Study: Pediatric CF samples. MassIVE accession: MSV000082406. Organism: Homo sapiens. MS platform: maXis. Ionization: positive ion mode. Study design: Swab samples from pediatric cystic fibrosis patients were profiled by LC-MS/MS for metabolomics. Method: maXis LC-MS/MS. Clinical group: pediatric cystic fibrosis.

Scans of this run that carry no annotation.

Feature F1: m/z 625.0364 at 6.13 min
625.035 -> 100
437.014 -> 31
210.995 -> 10
227.021 -> 9
438.019 -> 8
380.958 -> 5
455.005 -> 4
310.984 -> 3
228.029 -> 3
415.042 -> 3
336.951 -> 2
335.068 -> 2
439.004 -> 2
340.969 -> 2
353.049 -> 2
337.952 -> 2
417.047 -> 2
245.027 -> 2

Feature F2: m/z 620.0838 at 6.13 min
227.022 -> 100
397.042 -> 72
415.044 -> 65
125.036 -> 30
189.022 -> 30
380.954 -> 30
567.060 -> 20
398.044 -> 19
585.061 -> 17
171.019 -> 16
416.046 -> 16
228.022 -> 14
379.037 -> 11
371.044 -> 11
568.056 -> 9
310.987 -> 9
369.032 -> 9
245.025 -> 8

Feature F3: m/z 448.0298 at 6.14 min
265.020 -> 100
221.016 -> 58
148.989 -> 37
144.996 -> 37
104.982 -> 28
266.022 -> 24
239.017 -> 19
222.017 -> 15
149.995 -> 13
257.017 -> 13
163.000 -> 10
430.977 -> 9
342.992 -> 8
260.989 -> 8
314.985 -> 8
216.050 -> 8
302.930 -> 8
223.989 -> 7

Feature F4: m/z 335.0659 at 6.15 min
148.989 -> 100
105.983 -> 57
104.980 -> 51
149.993 -> 49
180.974 -> 20
246.972 -> 15
162.054 -> 12
294.108 -> 12
273.058 -> 11
335.066 -> 10
159.045 -> 9
216.990 -> 9
120.968 -> 9
232.819 -> 9
210.955 -> 9
246.036 -> 9
174.992 -> 8
176.959 -> 8

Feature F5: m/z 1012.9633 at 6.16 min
1012.963 -> 100
952.971 -> 9
512.034 -> 5
953.971 -> 4
451.040 -> 3
572.046 -> 3
571.024 -> 2
511.034 -> 2
692.030 -> 2
954.968 -> 2
1010.011 -> 2
373.040 -> 2
1009.005 -> 2
892.960 -> 1
573.039 -> 1
452.050 -> 1
632.023 -> 1
332.047 -> 1

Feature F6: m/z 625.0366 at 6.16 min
625.037 -> 100
437.012 -> 48
310.984 -> 34
380.960 -> 31
337.078 -> 16
336.947 -> 14
210.992 -> 12
227.021 -> 12
564.964 -> 10
438.024 -> 9
337.948 -> 9
142.870 -> 8
364.967 -> 8
381.961 -> 8
309.020 -> 8
335.062 -> 8
415.043 -> 7
197.096 -> 7

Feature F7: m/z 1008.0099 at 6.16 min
451.043 -> 100
571.029 -> 94
511.036 -> 75
391.047 -> 62
512.039 -> 51
811.015 -> 48
1008.011 -> 46
631.024 -> 45
870.994 -> 33
331.053 -> 27
632.032 -> 26
572.034 -> 25
930.993 -> 24
452.044 -> 21
692.023 -> 19
691.024 -> 19
529.037 -> 18
872.012 -> 18

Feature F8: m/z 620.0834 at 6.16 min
380.956 -> 100
227.022 -> 64
353.041 -> 27
397.040 -> 23
415.051 -> 20
189.025 -> 18
371.046 -> 15
310.984 -> 15
585.066 -> 14
381.963 -> 14
567.058 -> 13
369.016 -> 13
225.025 -> 12
364.968 -> 11
370.919 -> 10
125.036 -> 10
388.023 -> 9
131.025 -> 9

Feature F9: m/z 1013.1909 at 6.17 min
1013.192 -> 100
953.184 -> 9
511.150 -> 4
954.191 -> 4
392.137 -> 3
512.154 -> 3
572.165 -> 3
451.143 -> 3
391.133 -> 2
452.149 -> 2
332.133 -> 2
752.182 -> 2
873.199 -> 2
872.197 -> 1
571.160 -> 1
631.171 -> 1
513.157 -> 1
632.165 -> 1

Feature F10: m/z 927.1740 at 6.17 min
927.175 -> 100
867.168 -> 11
868.173 -> 5
807.156 -> 5
425.139 -> 3
922.807 -> 3
727.169 -> 2
426.138 -> 2
726.173 -> 2
366.134 -> 1
487.144 -> 1
383.134 -> 1
486.153 -> 1
365.131 -> 1
869.170 -> 1
747.161 -> 1
248.096 -> 1
925.171 -> 1

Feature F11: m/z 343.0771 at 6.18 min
105.005 -> 100
174.934 -> 36
163.036 -> 35
208.915 -> 23
190.905 -> 22
176.932 -> 15
158.937 -> 13
106.006 -> 11
149.025 -> 10
341.113 -> 10
77.013 -> 9
289.063 -> 9
325.076 -> 8
307.070 -> 8
105.042 -> 8
110.038 -> 8
325.256 -> 7
325.005 -> 6

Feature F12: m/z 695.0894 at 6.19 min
381.043 -> 100
337.027 -> 20
382.043 -> 19

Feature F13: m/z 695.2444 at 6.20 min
381.129 -> 100
382.131 -> 19
337.104 -> 15

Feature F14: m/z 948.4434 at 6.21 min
511.264 -> 100
451.251 -> 57
871.397 -> 41
311.123 -> 40
381.124 -> 36
331.201 -> 31
571.300 -> 28
512.273 -> 27
391.227 -> 24
452.244 -> 21
332.212 -> 20
289.147 -> 20
872.384 -> 19
247.141 -> 18
318.297 -> 17
811.368 -> 16
281.149 -> 15
873.391 -> 15

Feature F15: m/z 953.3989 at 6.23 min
953.397 -> 100
381.127 -> 9
512.273 -> 8
274.149 -> 5
261.108 -> 5
685.388 -> 5
431.077 -> 4
561.327 -> 4
638.307 -> 4
684.213 -> 4
893.367 -> 4
81.028 -> 4
247.164 -> 4
524.069 -> 4
392.229 -> 4
544.245 -> 4
651.375 -> 4
144.074 -> 3

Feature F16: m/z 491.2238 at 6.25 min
491.223 -> 100
271.110 -> 40
375.137 -> 35
261.111 -> 22
369.192 -> 19
207.060 -> 14
370.185 -> 13
376.162 -> 12
251.119 -> 11
105.032 -> 10
251.062 -> 10
149.058 -> 10
114.062 -> 9
269.137 -> 9
149.103 -> 9
289.131 -> 9
209.111 -> 9
155.029 -> 8

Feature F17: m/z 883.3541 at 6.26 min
883.354 -> 100
823.323 -> 11
214.120 -> 7
494.276 -> 6
119.081 -> 6
137.088 -> 5
418.223 -> 5
347.704 -> 5
606.279 -> 5
521.260 -> 5
167.143 -> 5
802.941 -> 5
481.201 -> 4
317.243 -> 4
543.232 -> 4
123.077 -> 4
422.102 -> 4
267.122 -> 4

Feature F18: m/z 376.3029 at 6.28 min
121.025 -> 100
105.029 -> 63
179.068 -> 36
163.070 -> 31
149.057 -> 22
137.020 -> 17
208.960 -> 8
135.078 -> 8
107.046 -> 8
136.922 -> 7
118.043 -> 7
131.081 -> 7
191.049 -> 7
225.063 -> 6
267.153 -> 5
195.060 -> 5
180.076 -> 5
93.064 -> 5

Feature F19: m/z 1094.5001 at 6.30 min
657.321 -> 100
717.346 -> 98
957.436 -> 73
597.307 -> 65
658.326 -> 53
1094.508 -> 52
537.282 -> 51
478.264 -> 46
357.221 -> 43
837.397 -> 42
897.405 -> 41
538.288 -> 40
598.314 -> 35
777.360 -> 34
417.242 -> 34
1018.462 -> 33
337.098 -> 32
958.440 -> 31

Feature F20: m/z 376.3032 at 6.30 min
105.029 -> 100
149.055 -> 93
121.024 -> 65
163.073 -> 27
179.067 -> 16
150.062 -> 15
106.031 -> 14
164.076 -> 11
137.021 -> 10
189.040 -> 6
191.069 -> 5
122.026 -> 5
118.050 -> 4

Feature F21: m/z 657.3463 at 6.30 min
341.190 -> 100
338.106 -> 95
339.109 -> 73
337.102 -> 69
340.110 -> 29
342.194 -> 29
227.123 -> 20
397.223 -> 16
133.081 -> 14
221.138 -> 11
101.054 -> 10
177.105 -> 9
639.333 -> 8
469.240 -> 8
217.141 -> 7
144.072 -> 7
89.053 -> 7
415.227 -> 7

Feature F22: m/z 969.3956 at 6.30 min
969.392 -> 100
337.105 -> 11
670.243 -> 11
874.532 -> 10
195.114 -> 9
211.130 -> 9
425.156 -> 9
393.228 -> 8
331.186 -> 7
131.082 -> 7
152.115 -> 7
628.372 -> 7
389.207 -> 7
476.234 -> 7
658.334 -> 7
133.099 -> 6
515.201 -> 6
317.257 -> 6

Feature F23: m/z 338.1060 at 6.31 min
105.030 -> 100
338.108 -> 34
149.057 -> 33
219.012 -> 22
200.998 -> 21
182.995 -> 18
106.038 -> 15
77.035 -> 13
267.170 -> 13
220.014 -> 12
145.087 -> 12
150.164 -> 12
208.006 -> 12
183.965 -> 11
207.050 -> 11
108.043 -> 11
155.021 -> 10
199.038 -> 10

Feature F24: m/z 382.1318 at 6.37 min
149.057 -> 100
382.130 -> 87
105.027 -> 60
199.044 -> 40
189.040 -> 30
278.096 -> 27
227.097 -> 24
225.054 -> 24
183.032 -> 22
135.078 -> 19
150.060 -> 18
201.083 -> 17
207.046 -> 17
324.165 -> 17
344.249 -> 16
149.088 -> 15
315.072 -> 15
163.044 -> 14

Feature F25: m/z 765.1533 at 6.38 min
469.046 -> 100
451.035 -> 31
470.048 -> 18
452.038 -> 9
471.049 -> 6
389.091 -> 5

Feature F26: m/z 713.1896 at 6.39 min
399.072 -> 100
417.083 -> 76
400.077 -> 21
418.088 -> 19
337.101 -> 9
371.081 -> 7
149.057 -> 5
402.050 -> 5
420.058 -> 4
401.077 -> 4

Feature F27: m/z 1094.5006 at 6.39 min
657.323 -> 100
537.282 -> 82
1094.498 -> 79
717.345 -> 73
597.309 -> 72
477.261 -> 61
417.240 -> 42
598.302 -> 41
1017.479 -> 31
957.417 -> 30
658.333 -> 26
897.404 -> 26
538.281 -> 23
358.230 -> 20
1018.452 -> 19
357.219 -> 19
838.404 -> 18
777.367 -> 16

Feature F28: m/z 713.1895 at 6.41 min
399.074 -> 100
417.083 -> 78
400.076 -> 27
418.089 -> 13
337.102 -> 10
371.079 -> 7
149.058 -> 6
157.096 -> 5
399.195 -> 5
710.471 -> 5
215.015 -> 4

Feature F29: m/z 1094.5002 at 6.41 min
897.412 -> 100
537.282 -> 95
1094.507 -> 85
597.304 -> 81
717.357 -> 74
658.320 -> 63
957.442 -> 54
657.326 -> 54
478.271 -> 52
1017.452 -> 38
417.247 -> 37
718.352 -> 36
777.376 -> 35
477.259 -> 35
659.327 -> 34
898.427 -> 34
357.222 -> 33
958.421 -> 31

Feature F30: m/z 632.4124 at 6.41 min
149.056 -> 100
318.298 -> 92
319.303 -> 23
300.286 -> 23
321.131 -> 11
282.277 -> 10
150.058 -> 8
337.098 -> 8

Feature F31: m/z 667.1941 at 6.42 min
337.103 -> 100
353.078 -> 85
665.447 -> 36
373.223 -> 23
351.118 -> 20
338.106 -> 17
355.078 -> 12
354.084 -> 12
149.056 -> 8
391.233 -> 7
351.084 -> 6
334.093 -> 4

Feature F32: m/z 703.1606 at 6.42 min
407.054 -> 100
389.045 -> 30
409.052 -> 22
408.059 -> 21
149.055 -> 18
390.051 -> 6
391.042 -> 5
285.063 -> 5

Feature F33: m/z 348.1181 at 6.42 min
149.056 -> 100
105.029 -> 42
163.074 -> 21
150.059 -> 15
295.102 -> 11
207.061 -> 10
200.053 -> 7
269.091 -> 6
152.073 -> 5
199.040 -> 5
169.980 -> 5
182.962 -> 5
288.987 -> 5
137.060 -> 5
150.037 -> 5
284.292 -> 5
121.058 -> 4
225.056 -> 4

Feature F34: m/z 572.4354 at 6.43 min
337.103 -> 100
261.107 -> 56
149.056 -> 17
338.104 -> 13
177.107 -> 10
313.270 -> 5
227.130 -> 4

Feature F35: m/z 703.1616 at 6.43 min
407.055 -> 100
409.055 -> 30
389.047 -> 21
408.057 -> 13
149.056 -> 11
391.045 -> 7
334.094 -> 7
388.662 -> 6
133.082 -> 6
337.106 -> 5
410.058 -> 5
390.045 -> 5
387.289 -> 4

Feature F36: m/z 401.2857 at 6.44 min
401.284 -> 100
149.056 -> 14
215.018 -> 10
107.045 -> 6
105.026 -> 5
151.000 -> 4
273.147 -> 3
178.079 -> 3
105.063 -> 3
116.066 -> 3
111.073 -> 3
217.087 -> 3
229.188 -> 3
191.129 -> 3
208.052 -> 3
386.304 -> 3
271.043 -> 3
159.110 -> 3

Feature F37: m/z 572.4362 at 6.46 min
337.103 -> 100
261.108 -> 42
149.058 -> 17
338.104 -> 9
262.111 -> 8
133.084 -> 7
259.086 -> 6
313.274 -> 5
334.093 -> 4
177.109 -> 4

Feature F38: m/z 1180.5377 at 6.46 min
623.318 -> 100
743.362 -> 63
1180.537 -> 55
563.290 -> 44
803.388 -> 42
684.340 -> 42
683.338 -> 40
1043.467 -> 39
503.282 -> 36
564.312 -> 36
1103.479 -> 29
804.387 -> 28
744.378 -> 26
624.330 -> 26
983.449 -> 25
1104.469 -> 22
864.385 -> 21
745.365 -> 19

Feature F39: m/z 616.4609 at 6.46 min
282.275 -> 100
133.082 -> 47
177.107 -> 38
89.054 -> 36
337.102 -> 32
149.056 -> 29
283.281 -> 25
305.208 -> 24
141.158 -> 20
411.111 -> 15
119.083 -> 14
111.113 -> 13
150.059 -> 13
525.201 -> 12
253.142 -> 12
229.082 -> 11
340.701 -> 11
457.329 -> 11

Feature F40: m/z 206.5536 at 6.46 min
105.028 -> 100
197.011 -> 75
178.997 -> 58
160.986 -> 49
202.012 -> 47
147.981 -> 16
164.981 -> 16
181.020 -> 13
77.033 -> 13
125.068 -> 13
115.997 -> 11
161.027 -> 11
165.974 -> 11
155.018 -> 10
199.054 -> 10
179.038 -> 9

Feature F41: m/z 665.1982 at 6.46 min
337.103 -> 100
353.077 -> 43
338.106 -> 16
334.094 -> 9
373.222 -> 9
354.081 -> 8
149.056 -> 7
351.117 -> 5

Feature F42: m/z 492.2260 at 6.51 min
334.094 -> 100
149.057 -> 22
489.339 -> 21
335.098 -> 11
105.029 -> 10
475.104 -> 10
371.080 -> 6
490.344 -> 6
389.085 -> 4

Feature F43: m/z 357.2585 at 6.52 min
357.258 -> 100
105.028 -> 19
163.073 -> 11
151.039 -> 4
339.236 -> 4
125.089 -> 4
165.052 -> 4
141.050 -> 3
221.149 -> 3
141.088 -> 3
309.062 -> 3
135.116 -> 3
222.203 -> 3
177.020 -> 3
145.023 -> 3
77.035 -> 2
137.133 -> 2
149.057 -> 2

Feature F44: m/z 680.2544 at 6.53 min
365.134 -> 100
337.102 -> 50
233.075 -> 36
353.096 -> 30
366.137 -> 22
338.105 -> 9
149.057 -> 5

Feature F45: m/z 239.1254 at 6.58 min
105.030 -> 100
149.022 -> 12
106.034 -> 11
95.082 -> 11
114.004 -> 8
181.130 -> 8
185.092 -> 6
202.009 -> 6
217.073 -> 6
231.024 -> 5
197.062 -> 5
145.100 -> 5
199.960 -> 5

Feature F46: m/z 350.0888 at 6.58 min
165.052 -> 100
149.057 -> 82
233.076 -> 58
121.024 -> 53
105.029 -> 26
150.059 -> 9
166.056 -> 6
195.118 -> 6
106.033 -> 5

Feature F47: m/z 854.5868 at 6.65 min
854.589 -> 100
401.216 -> 9
87.039 -> 8
175.126 -> 8
353.098 -> 7
166.089 -> 7
527.247 -> 7
528.248 -> 6
525.360 -> 6
575.284 -> 6
168.099 -> 5
551.280 -> 5
653.285 -> 5
455.190 -> 5
102.063 -> 5
184.079 -> 5
230.148 -> 5
263.155 -> 5

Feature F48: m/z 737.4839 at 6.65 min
365.135 -> 100
397.121 -> 32
133.081 -> 24
245.076 -> 24
366.140 -> 20
184.072 -> 15
163.073 -> 13
337.101 -> 13
407.143 -> 13
309.190 -> 10
177.110 -> 10
175.091 -> 9
87.039 -> 9
277.211 -> 9
425.215 -> 9
237.136 -> 8
735.462 -> 8
735.398 -> 8

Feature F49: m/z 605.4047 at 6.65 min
365.134 -> 100
337.102 -> 33
366.135 -> 24
177.109 -> 13
277.215 -> 12
603.407 -> 11
221.134 -> 9
261.105 -> 8
351.119 -> 7
133.082 -> 6
245.076 -> 6
451.230 -> 6
425.334 -> 6
121.060 -> 5
397.117 -> 5
166.092 -> 5
233.186 -> 5
265.161 -> 5

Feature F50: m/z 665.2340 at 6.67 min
351.118 -> 100
337.103 -> 60
352.122 -> 19
338.107 -> 12
345.179 -> 5

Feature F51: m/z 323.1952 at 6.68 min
136.996 -> 100
109.001 -> 46
155.008 -> 10
137.999 -> 5

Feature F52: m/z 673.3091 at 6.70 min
345.177 -> 100
351.117 -> 17
346.181 -> 16
163.071 -> 8
149.055 -> 6
289.112 -> 5

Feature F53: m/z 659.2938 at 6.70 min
345.177 -> 100
346.182 -> 14
149.056 -> 13
337.103 -> 10
163.070 -> 8
289.114 -> 8
335.123 -> 8
351.119 -> 7

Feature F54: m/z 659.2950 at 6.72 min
345.178 -> 100
346.183 -> 16
351.116 -> 14
149.056 -> 12
337.103 -> 12
133.081 -> 8
177.109 -> 8
291.230 -> 8
289.116 -> 5
347.176 -> 5
221.138 -> 5
331.185 -> 4
163.073 -> 4
247.201 -> 4
193.120 -> 4

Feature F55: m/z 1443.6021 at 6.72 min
1443.606 -> 100
1440.658 -> 12
497.335 -> 6
1439.664 -> 6
496.332 -> 6
518.321 -> 6
1438.699 -> 4
195.116 -> 4
1438.648 -> 4
1215.026 -> 3
814.428 -> 3
544.769 -> 3
1241.535 -> 3
794.306 -> 3
519.281 -> 3
1293.420 -> 3
539.215 -> 3
297.177 -> 3

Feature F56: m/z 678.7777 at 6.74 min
365.135 -> 100
351.117 -> 100
177.109 -> 98
133.082 -> 93
337.102 -> 63
291.229 -> 61
221.135 -> 42
247.203 -> 37
175.093 -> 29
131.066 -> 22
366.135 -> 22
89.056 -> 21
352.119 -> 18
407.203 -> 17
188.098 -> 17
165.087 -> 16
283.175 -> 16
292.232 -> 16

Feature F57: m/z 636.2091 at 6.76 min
133.112 -> 100
177.148 -> 81
291.294 -> 60
221.184 -> 43
247.257 -> 34
89.074 -> 21
407.292 -> 20
451.326 -> 18
165.124 -> 18
131.095 -> 17
188.141 -> 16
199.167 -> 15
166.125 -> 15
335.333 -> 14
210.159 -> 14
175.131 -> 14
283.237 -> 14
121.087 -> 14

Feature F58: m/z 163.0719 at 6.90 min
105.029 -> 100
77.034 -> 71
106.031 -> 21
95.059 -> 4

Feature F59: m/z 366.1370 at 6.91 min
105.028 -> 100
366.142 -> 42
136.918 -> 33
107.034 -> 28
215.024 -> 21
289.196 -> 20
182.990 -> 20
195.131 -> 19
91.017 -> 18
119.082 -> 16
163.072 -> 16
217.129 -> 15
106.030 -> 14
172.938 -> 14
281.188 -> 13
202.004 -> 13
163.021 -> 13
247.080 -> 13

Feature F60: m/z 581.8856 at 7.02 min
133.081 -> 100
291.229 -> 60
177.108 -> 55
165.087 -> 41
247.203 -> 33
89.054 -> 25
221.135 -> 21
121.061 -> 18
175.093 -> 16
292.232 -> 13
191.103 -> 13
209.114 -> 12
283.172 -> 11
335.259 -> 11
134.085 -> 11
131.067 -> 11
305.248 -> 10
178.111 -> 9

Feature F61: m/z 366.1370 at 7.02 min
366.134 -> 100
105.029 -> 86
165.081 -> 20
215.017 -> 19
243.100 -> 13
95.085 -> 13
237.028 -> 12
207.106 -> 11
158.110 -> 11
149.059 -> 10
172.934 -> 10
198.990 -> 10
155.066 -> 9
106.033 -> 9
240.069 -> 9
201.123 -> 8
352.257 -> 8
216.020 -> 6

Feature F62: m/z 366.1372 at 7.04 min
366.137 -> 100
105.029 -> 73
243.098 -> 29
164.980 -> 10
244.099 -> 9
228.175 -> 7
106.048 -> 7
163.070 -> 6
243.952 -> 6
181.007 -> 6
194.064 -> 6
198.014 -> 6
155.064 -> 6
322.222 -> 6
95.083 -> 5
119.081 -> 5
120.058 -> 5
145.098 -> 5

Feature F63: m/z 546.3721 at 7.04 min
163.071 -> 100
133.082 -> 80
149.056 -> 70
291.230 -> 56
247.202 -> 49
177.110 -> 47
351.142 -> 47
121.061 -> 23
221.137 -> 22
165.088 -> 20
89.055 -> 20
292.235 -> 17
193.083 -> 17
131.067 -> 14
209.116 -> 13
451.231 -> 10
283.172 -> 10
164.077 -> 10

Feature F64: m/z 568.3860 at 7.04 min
149.056 -> 100
133.081 -> 35
193.082 -> 32
177.108 -> 23
291.229 -> 21
247.203 -> 13
165.087 -> 11
150.060 -> 10
89.055 -> 10
121.061 -> 8
221.134 -> 7
341.100 -> 5
147.076 -> 5
248.206 -> 5
144.074 -> 5
194.085 -> 5
292.231 -> 4
105.029 -> 4

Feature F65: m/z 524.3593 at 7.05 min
487.158 -> 100
354.136 -> 82
163.072 -> 57
488.160 -> 45
105.029 -> 30
355.137 -> 25
489.157 -> 23
133.082 -> 14
247.202 -> 9
291.231 -> 9
293.119 -> 9
177.110 -> 8
164.075 -> 8
383.133 -> 8
121.061 -> 7

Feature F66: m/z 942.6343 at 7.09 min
942.634 -> 100
133.082 -> 33
291.229 -> 29
177.109 -> 25
925.610 -> 16
247.201 -> 11
221.134 -> 10
175.093 -> 10
335.256 -> 10
926.610 -> 8
131.067 -> 7
89.054 -> 7
292.231 -> 6
317.242 -> 6
273.218 -> 5
219.121 -> 5
265.165 -> 4
309.189 -> 4

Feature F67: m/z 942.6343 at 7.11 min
942.634 -> 100
133.081 -> 45
177.108 -> 29
291.230 -> 26
925.606 -> 16
221.136 -> 14
175.092 -> 13
89.055 -> 13
247.201 -> 10
926.602 -> 7
255.158 -> 6
292.231 -> 6
219.120 -> 6
335.257 -> 6
317.249 -> 6
309.187 -> 5
927.621 -> 5
273.217 -> 5

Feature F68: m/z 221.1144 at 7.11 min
105.029 -> 100
215.021 -> 39
202.015 -> 18
147.981 -> 17
184.008 -> 11
162.029 -> 10
159.014 -> 9
160.987 -> 8
116.996 -> 7
119.031 -> 7
131.077 -> 7
149.021 -> 7
148.984 -> 6
164.977 -> 5

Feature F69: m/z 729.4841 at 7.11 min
727.456 -> 100
177.108 -> 66
133.082 -> 51
729.480 -> 34
305.244 -> 29
384.106 -> 24
383.117 -> 23
221.135 -> 20
261.220 -> 19
163.071 -> 16
165.087 -> 16
131.066 -> 15
89.055 -> 15
385.110 -> 13
721.466 -> 13
388.303 -> 12
720.976 -> 11
263.148 -> 11

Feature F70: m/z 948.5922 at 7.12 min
948.594 -> 100
944.638 -> 8
943.637 -> 4
117.088 -> 4
163.070 -> 4
607.417 -> 3
945.641 -> 3
291.232 -> 3
427.354 -> 3
946.578 -> 3
176.134 -> 3
427.378 -> 2
645.774 -> 2
247.202 -> 2
233.171 -> 2
293.237 -> 2
219.121 -> 2
428.354 -> 2

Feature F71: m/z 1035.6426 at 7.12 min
1035.642 -> 100
691.311 -> 14
1031.690 -> 10
1032.693 -> 8
693.308 -> 7
737.281 -> 6
291.225 -> 6
709.323 -> 6
177.109 -> 5
1014.655 -> 5
133.086 -> 5
692.307 -> 4
175.092 -> 4
134.087 -> 3
1033.678 -> 3
1030.691 -> 3
694.311 -> 3
711.314 -> 2

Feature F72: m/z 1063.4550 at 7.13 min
721.307 -> 100
722.311 -> 41
739.319 -> 41
740.324 -> 20
723.312 -> 10
741.323 -> 7
1059.701 -> 6
724.303 -> 5
1060.701 -> 4

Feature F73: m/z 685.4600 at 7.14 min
683.427 -> 100
133.083 -> 80
177.107 -> 72
305.245 -> 49
163.073 -> 44
685.452 -> 26
261.219 -> 26
165.089 -> 26
365.135 -> 25
131.065 -> 24
341.266 -> 21
679.425 -> 20
221.136 -> 19
451.232 -> 17
175.095 -> 17
210.121 -> 16
676.944 -> 16
683.331 -> 16

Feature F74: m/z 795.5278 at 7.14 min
133.083 -> 100
793.522 -> 82
177.110 -> 78
365.137 -> 32
291.228 -> 27
791.586 -> 27
335.257 -> 25
163.068 -> 23
455.228 -> 20
247.202 -> 16
221.136 -> 16
239.146 -> 16
209.113 -> 15
792.597 -> 14
793.608 -> 13
131.066 -> 12
452.311 -> 12
353.218 -> 12
